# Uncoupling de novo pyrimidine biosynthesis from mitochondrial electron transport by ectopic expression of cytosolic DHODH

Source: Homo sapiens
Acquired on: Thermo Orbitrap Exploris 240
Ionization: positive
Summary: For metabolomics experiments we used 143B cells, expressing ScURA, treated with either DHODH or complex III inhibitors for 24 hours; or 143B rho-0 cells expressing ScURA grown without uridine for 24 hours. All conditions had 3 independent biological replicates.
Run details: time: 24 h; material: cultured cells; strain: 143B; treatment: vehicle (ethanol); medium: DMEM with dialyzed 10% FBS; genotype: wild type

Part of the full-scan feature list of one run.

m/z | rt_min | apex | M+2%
167.084 | 3.77 | 3.0e5 | -
190.107 | 3.79 | 9.2e5 | -
107.967 | 3.82 | 1.6e5 | -
195.123 | 3.84 | 5.4e5 | -
258.991 | 3.84 | 1.2e5 | -
331.002 | 3.84 | 7.5e4 | -
184.060 | 3.85 | 1.0e5 | -
130.050 | 3.87 | 6.0e5 | -
114.055 | 3.87 | 1.8e5 | -
88.076 | 3.90 | 9.2e5 | -
212.090 | 3.90 | 1.1e5 | -
228.098 | 3.93 | 1.0e5 | -
130.050 | 3.96 | 6.6e5 | -
187.108 | 3.99 | 2.4e5 | -
129.102 | 3.99 | 1.1e5 | -
190.107 | 4.01 | 9.2e5 | -
195.123 | 4.02 | 5.3e5 | -
161.092 | 4.02 | 1.3e5 | -
112.051 | 4.02 | 9.6e4 | -
212.101 | 4.02 | 8.7e4 | -
470.080 | 4.02 | 7.6e4 | -
132.122 | 4.05 | 7.5e4 | -
339.621 | 4.07 | 8.7e4 | -
187.108 | 4.08 | 2.3e5 | -
172.060 | 4.08 | 7.8e4 | -
189.087 | 4.10 | 3.8e5 | -
195.088 | 4.10 | 2.0e5 | -
217.118 | 4.10 | 1.4e5 | -
132.092 | 4.10 | 1.1e5 | -
190.107 | 4.12 | 9.4e5 | -
173.128 | 4.12 | 1.8e5 | -
132.090 | 4.12 | 7.9e4 | -
212.102 | 4.13 | 1.3e5 | -
226.926 | 4.13 | 8.3e4 | -
318.301 | 4.13 | 8.2e4 | -
87.093 | 4.13 | 7.5e4 | -
118.086 | 4.15 | 4.4e5 | -
316.285 | 4.15 | 8.2e4 | -
150.058 | 4.16 | 7.0e5 | -
133.099 | 4.16 | 3.8e5 | -
